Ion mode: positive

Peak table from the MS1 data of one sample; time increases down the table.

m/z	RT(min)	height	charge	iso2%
434.363	13.78	3.0e1	-	-
436.383	13.78	3.9e1	-	-
484.374	13.79	6.6e1	-	-
158.963	13.79	4.9e1	-	-
284.906	13.79	3.0e1	-	-
703.517	13.80	4.3e1	-	-
659.497	13.80	3.7e1	-	-
614.467	13.81	8.7e1	-	-
878.607	13.81	3.3e1	-	-
396.334	13.83	4.6e1	-	-
154.968	13.83	3.9e1	-	-
540.436	13.83	3.4e1	-	-
153.956	13.83	3.1e1	-	-
451.384	13.83	2.9e1	-	-
672.500	13.83	2.9e1	-	-
454.369	13.83	5.4e1	-	-
512.402	13.83	4.8e1	-	-
422.362	13.83	3.9e1	-	-
424.368	13.84	6.7e1	-	-
659.487	13.84	4.5e1	-	-
335.269	13.84	2.9e1	-	-
143.960	13.87	7.4e1	-	-
410.341	13.88	6.2e1	-	-
834.576	13.88	5.6e1	-	-
615.464	13.88	4.5e1	-	-
113.964	13.88	3.2e1	-	-
439.378	13.89	2.9e1	-	-
450.396	13.89	3.9e1	-	-
466.410	13.89	3.4e1	-	-
243.877	13.90	3.7e1	-	-
394.336	13.90	3.4e1	-	-
790.554	13.91	8.1e1	1	-
401.272	13.91	3.3e1	-	-
751.491	13.91	3.1e1	-	-
468.371	13.92	5.3e1	-	-
149.953	13.92	3.7e1	-	-
542.409	13.92	3.7e1	-	-
584.457	13.92	3.3e1	-	-
412.376	13.92	3.2e1	-	-
659.494	13.93	5.4e1	-	-
408.353	13.93	4.4e1	-	-
540.420	13.93	3.9e1	-	-
746.531	13.94	9.7e1	-	-
223.987	13.94	7.1e1	-	-
158.962	13.94	4.0e1	-	-
747.546	13.94	4.1e1	-	-
791.563	13.94	3.8e1	-	-
527.423	13.95	3.7e1	-	-
716.520	13.95	3.3e1	-	-
410.346	13.96	7.5e1	-	-
615.458	13.96	5.3e1	-	-
149.948	13.96	3.4e1	-	-
141.957	13.96	3.4e1	-	-
529.408	13.96	3.0e1	-	-
616.466	13.97	3.9e1	-	-
746.530	13.98	1.0e2	1	-
570.433	13.99	1.2e2	-	-
145.955	13.99	4.0e1	-	-
158.966	13.99	3.5e1	-	-
452.394	14.00	7.3e1	-	-
427.379	14.00	3.3e1	-	-
182.962	14.01	9.7e1	-	-
571.449	14.01	4.3e1	-	-
140.995	14.02	6.7e1	-	-
498.385	14.02	4.5e1	-	-
154.967	14.03	4.2e1	-	-
476.407	14.03	3.6e1	-	-
478.420	14.03	2.9e1	-	-
658.480	14.04	1.3e2	-	-
702.508	14.04	1.2e2	-	-
540.424	14.05	4.6e1	-	-
421.336	14.05	4.1e1	-	-
527.415	14.05	4.1e1	-	-
662.206	14.05	3.0e1	-	-
426.389	14.05	3.5e1	-	-
113.962	14.06	3.0e1	-	-
141.954	14.06	3.0e1	-	-
424.367	14.07	8.5e1	-	-
527.424	14.07	4.3e1	-	-
628.481	14.07	4.2e1	-	-
584.463	14.07	4.1e1	-	-
480.435	14.07	3.1e1	-	-
483.387	14.07	3.0e1	-	-
408.357	14.08	4.9e1	1	-
450.390	14.08	4.8e1	-	-
672.500	14.08	3.6e1	-	-
366.312	14.09	4.6e1	-	-
512.403	14.10	5.0e1	-	-
154.971	14.10	4.3e1	-	-
422.367	14.10	3.5e1	-	-
496.413	14.11	5.6e1	-	-
616.452	14.11	3.8e1	-	-
165.983	14.11	3.2e1	-	-
144.983	14.11	2.9e1	-	-
572.432	14.11	6.0e1	-	-
443.316	14.11	4.3e1	-	-
394.334	14.11	3.2e1	-	-
791.553	14.11	3.1e1	-	-
149.027	14.11	3.1e1	-	-
445.307	14.11	2.9e1	-	-
141.983	14.12	7.3e1	-	-
659.488	14.12	6.2e1	-	-
426.398	14.12	4.6e1	-	-
153.956	14.13	3.2e1	-	-
791.567	14.13	2.9e1	-	-
243.884	14.14	4.6e1	-	-
747.544	14.14	3.5e1	-	-
662.202	14.15	3.6e1	-	-
534.478	14.15	2.9e1	-	-
452.391	14.16	9.2e1	-	-
366.318	14.16	4.4e1	-	-
356.384	14.16	4.3e1	-	-
760.546	14.16	3.1e1	-	-
571.445	14.16	5.0e1	-	-
476.406	14.16	4.2e1	-	-
572.422	14.18	5.7e1	-	-
466.409	14.19	5.4e1	-	-
436.379	14.19	4.7e1	-	-
422.356	14.19	4.4e1	-	-
421.337	14.19	4.0e1	-	-
538.508	14.19	3.2e1	-	-
156.991	14.19	3.0e1	-	-
526.415	14.20	1.4e2	-	-
570.439	14.20	1.3e2	-	-
448.379	14.20	4.4e1	-	-
149.952	14.20	4.3e1	-	-
524.503	14.20	3.5e1	1	-
522.473	14.20	3.4e1	-	-
379.296	14.20	3.2e1	-	-
158.963	14.21	4.1e1	-	-
747.533	14.21	3.9e1	-	-
438.377	14.22	1.1e2	-	-
223.984	14.22	7.9e1	-	-
356.377	14.22	5.7e1	-	-
498.392	14.22	5.2e1	-	-
366.307	14.22	4.3e1	-	-
149.023	14.22	3.0e1	-	-
482.389	14.22	9.5e1	-	-
443.325	14.22	3.8e1	-	-
380.320	14.22	3.7e1	-	-
716.521	14.22	3.5e1	-	-
478.423	14.23	5.3e1	-	-
165.987	14.23	3.1e1	-	-
411.347	14.23	3.0e1	-	-
487.351	14.24	4.4e1	-	-
678.236	14.25	4.7e1	-	-
562.511	14.25	3.1e1	-	-
186.977	14.26	8.4e1	-	-
790.548	14.26	5.3e1	-	-
661.202	14.27	8.8e1	-	-
584.454	14.27	4.4e1	-	-
423.334	14.27	3.6e1	-	-
149.020	14.27	3.2e1	-	-
678.227	14.27	2.9e1	-	-
396.329	14.27	6.3e1	-	-
527.415	14.27	5.8e1	-	-
628.468	14.27	3.7e1	-	-
529.405	14.27	3.0e1	-	-
464.409	14.28	7.1e1	-	-
496.404	14.28	5.6e1	-	-
422.362	14.28	4.5e1	-	-
494.457	14.28	4.3e1	-	-
474.388	14.28	3.4e1	-	-
548.504	14.28	3.3e1	-	-
702.512	14.29	8.7e1	1	-
410.344	14.29	7.6e1	-	-
450.394	14.29	6.8e1	-	-
440.338	14.29	5.6e1	-	-
241.884	14.29	2.9e1	-	-
484.371	14.30	8.7e1	-	-
140.997	14.30	6.3e1	-	-
436.373	14.30	4.4e1	-	-
412.381	14.30	3.5e1	-	-
556.431	14.31	4.1e1	-	-
516.428	14.31	3.1e1	-	-
628.482	14.32	4.7e1	-	-
401.278	14.32	3.5e1	-	-
490.423	14.33	5.0e1	-	-
313.899	14.33	3.1e1	-	-
498.382	14.33	6.1e1	-	-
439.381	14.33	4.4e1	-	-
377.315	14.33	3.8e1	-	-
550.507	14.34	4.3e1	-	-
366.308	14.35	4.5e1	-	-
145.956	14.35	4.2e1	-	-
452.398	14.36	1.2e2	-	-
424.367	14.36	7.0e1	-	-
615.472	14.36	5.1e1	-	-
672.505	14.36	4.7e1	-	-
427.381	14.36	3.6e1	-	-
426.394	14.37	6.3e1	-	-
502.416	14.37	3.3e1	-	-
412.386	14.38	3.2e1	-	-
484.378	14.38	8.3e1	-	-
149.955	14.38	3.4e1	-	-
474.389	14.39	3.8e1	-	-
427.389	14.39	3.5e1	-	-
529.402	14.39	3.3e1	-	-
487.355	14.39	3.1e1	-	-
476.405	14.40	5.4e1	-	-
436.379	14.40	5.2e1	-	-
571.449	14.40	5.0e1	-	-
479.417	14.40	3.2e1	-	-
480.439	14.41	5.3e1	-	-
451.396	14.41	3.1e1	-	-
493.438	14.42	3.4e1	-	-
440.342	14.43	5.4e1	-	-
396.333	14.43	4.4e1	-	-
394.335	14.43	3.6e1	-	-
154.971	14.43	2.9e1	-	-
410.347	14.44	7.5e1	-	-
421.341	14.44	3.8e1	-	-
479.427	14.44	3.1e1	-	-
528.406	14.44	8.8e1	-	-
536.493	14.44	4.1e1	-	-
576.534	14.44	2.9e1	-	-
496.406	14.45	6.2e1	-	-
144.982	14.45	3.2e1	-	-
186.980	14.46	6.8e1	-	-
442.430	14.46	3.4e1	-	-
578.548	14.46	3.2e1	-	-
498.389	14.47	6.3e1	-	-
502.421	14.47	3.7e1	-	-
158.967	14.47	3.5e1	-	-
616.453	14.48	4.1e1	-	-
672.493	14.48	3.7e1	-	-
552.529	14.48	3.6e1	-	-
486.389	14.48	3.2e1	-	-
536.498	14.49	4.8e1	-	-
463.387	14.49	3.4e1	-	-
393.311	14.49	2.9e1	-	-
143.961	14.49	8.8e1	-	-
510.481	14.49	4.9e1	-	-
401.276	14.49	3.6e1	-	-
560.492	14.49	3.2e1	-	-
477.410	14.49	3.1e1	-	-
485.375	14.49	3.1e1	-	-
428.410	14.49	3.1e1	-	-
480.432	14.50	7.3e1	-	-
408.351	14.50	5.7e1	-	-
439.387	14.50	3.9e1	-	-
443.319	14.50	3.9e1	-	-
570.437	14.51	1.1e2	-	-
366.307	14.51	5.7e1	-	-
538.508	14.51	3.9e1	-	-
658.483	14.52	8.4e1	1	32
453.402	14.52	5.8e1	-	-
474.388	14.52	4.2e1	-	-
543.418	14.52	2.9e1	-	-
620.594	14.52	2.9e1	-	-
438.382	14.53	1.3e2	-	-
512.399	14.53	5.7e1	-	-
467.423	14.53	5.5e1	-	-
628.473	14.54	5.2e1	-	-
284.907	14.54	4.7e1	1	-
548.496	14.54	4.6e1	-	-
524.498	14.54	4.2e1	-	-
412.380	14.54	3.2e1	-	-
440.342	14.55	5.7e1	-	-
576.524	14.55	5.4e1	-	-
604.557	14.55	3.6e1	1	-
618.561	14.55	3.4e1	-	-
541.432	14.55	3.1e1	-	-
632.581	14.55	2.9e1	-	-
462.394	14.55	6.1e1	-	-
540.421	14.55	5.3e1	-	-
542.415	14.55	5.3e1	-	-
534.483	14.55	4.4e1	-	-
536.504	14.55	4.2e1	-	-
448.376	14.55	4.1e1	-	-
707.469	14.55	2.9e1	-	-
149.023	14.56	3.9e1	-	-
790.559	14.56	3.5e1	-	-
379.298	14.56	3.4e1	-	-
245.881	14.56	2.9e1	-	-
396.329	14.57	6.2e1	-	-
520.468	14.57	5.7e1	-	-
571.444	14.57	4.2e1	-	-
144.984	14.57	3.3e1	-	-
468.374	14.58	6.1e1	-	-
445.313	14.58	3.6e1	-	-
592.557	14.58	3.5e1	-	-
575.396	14.58	3.4e1	-	-
495.457	14.58	3.3e1	-	-
460.381	14.58	3.2e1	-	-
658.492	14.59	8.4e1	-	-
556.427	14.59	5.3e1	-	-
422.361	14.59	4.9e1	-	-
165.990	14.59	3.3e1	-	-
518.458	14.60	5.7e1	-	-
426.393	14.60	5.6e1	-	-
394.332	14.60	3.0e1	-	-
450.395	14.60	7.6e1	-	-
584.463	14.60	5.5e1	-	-
524.499	14.60	5.4e1	-	-
481.435	14.60	4.5e1	-	-
622.589	14.60	3.6e1	-	-
223.986	14.61	8.8e1	-	-
556.435	14.61	5.8e1	-	-
516.433	14.61	5.6e1	-	-
467.430	14.61	5.0e1	-	-
588.516	14.61	4.2e1	-	-
474.397	14.61	4.1e1	-	-
608.580	14.61	3.4e1	-	-
537.491	14.61	3.2e1	-	-
760.549	14.61	3.1e1	-	-
286.904	14.61	2.9e1	-	-
379.305	14.62	3.3e1	-	-
790.572	14.62	3.2e1	-	-
614.466	14.63	9.4e1	1	-
256.260	14.63	7.4e1	-	-
411.355	14.63	4.5e1	-	-
507.453	14.63	4.1e1	-	-
470.450	14.63	3.6e1	-	-
467.420	14.64	5.6e1	-	-
529.412	14.64	4.1e1	-	-
380.319	14.64	3.7e1	-	-
620.580	14.64	3.6e1	-	-
703.508	14.64	3.4e1	-	-
536.490	14.65	6.3e1	-	-
616.444	14.65	3.4e1	-	-
513.411	14.65	3.0e1	-	-
571.455	14.66	4.4e1	-	-
443.327	14.66	4.1e1	-	-
463.395	14.66	4.1e1	-	-
540.529	14.66	3.9e1	-	-
636.605	14.66	3.2e1	-	-
600.438	14.66	2.9e1	-	-
494.456	14.66	8.6e1	-	-
538.511	14.66	5.8e1	-	-
481.443	14.66	4.6e1	-	-
428.407	14.66	4.5e1	-	-
470.460	14.66	4.4e1	-	-
593.551	14.66	3.0e1	-	-
534.478	14.67	5.9e1	-	-
618.563	14.67	4.5e1	-	-
516.442	14.67	4.4e1	-	-
509.464	14.67	3.9e1	-	-
421.334	14.67	3.6e1	-	-
570.438	14.68	9.7e1	1	-
632.591	14.68	2.9e1	-	-
450.390	14.69	7.2e1	-	-
453.400	14.69	5.3e1	-	-
574.510	14.69	4.7e1	1	-
594.558	14.69	4.4e1	-	-
475.393	14.69	3.2e1	-	-
637.283	14.70	7.2e1	-	-
469.430	14.70	4.5e1	-	-
115.965	14.70	3.7e1	-	-
412.385	14.70	3.5e1	-	-
588.530	14.70	3.5e1	-	-
551.499	14.70	3.2e1	-	-
598.486	14.70	3.1e1	-	-
335.270	14.71	4.7e1	-	-
396.326	14.71	4.2e1	-	-
539.508	14.71	3.3e1	-	-
658.483	14.71	7.8e1	-	-
606.569	14.71	4.7e1	-	-
487.354	14.71	4.2e1	-	-
141.959	14.71	3.9e1	-	-
158.963	14.71	3.8e1	-	-
414.399	14.71	2.9e1	-	-
525.500	14.71	2.9e1	-	-
528.411	14.72	9.6e1	-	-
270.274	14.72	9.5e1	-	-
482.384	14.72	6.7e1	-	-
566.539	14.72	5.9e1	-	-
618.573	14.72	4.1e1	-	-
503.412	14.72	3.8e1	-	-
638.277	14.72	3.4e1	-	-
585.474	14.72	3.1e1	-	-
491.422	14.73	4.8e1	-	-
533.463	14.73	4.5e1	-	-
554.545	14.73	4.3e1	-	-
380.321	14.73	4.2e1	-	-
445.303	14.73	4.2e1	-	-
531.458	14.73	3.3e1	-	-
391.277	14.73	3.1e1	-	-
663.440	14.73	3.1e1	-	-
165.986	14.73	3.0e1	-	-
440.412	14.74	7.9e1	-	-
440.341	14.74	6.0e1	-	-
396.333	14.74	5.6e1	-	-
428.414	14.74	3.8e1	-	-
421.341	14.74	2.9e1	-	-
468.438	14.75	1.0e2	-	-
422.358	14.75	5.5e1	-	-
453.411	14.75	5.4e1	-	-
634.600	14.75	3.5e1	-	-
463.397	14.75	2.9e1	-	-
484.372	14.76	1.0e2	-	-
464.409	14.76	1.0e2	-	-
456.436	14.76	5.7e1	-	-
439.386	14.76	4.7e1	-	-
401.275	14.76	4.1e1	-	-
514.436	14.76	3.9e1	-	-
286.902	14.76	3.8e1	-	-
790.562	14.76	3.7e1	-	-
591.550	14.76	3.4e1	-	-
446.361	14.76	2.9e1	-	-
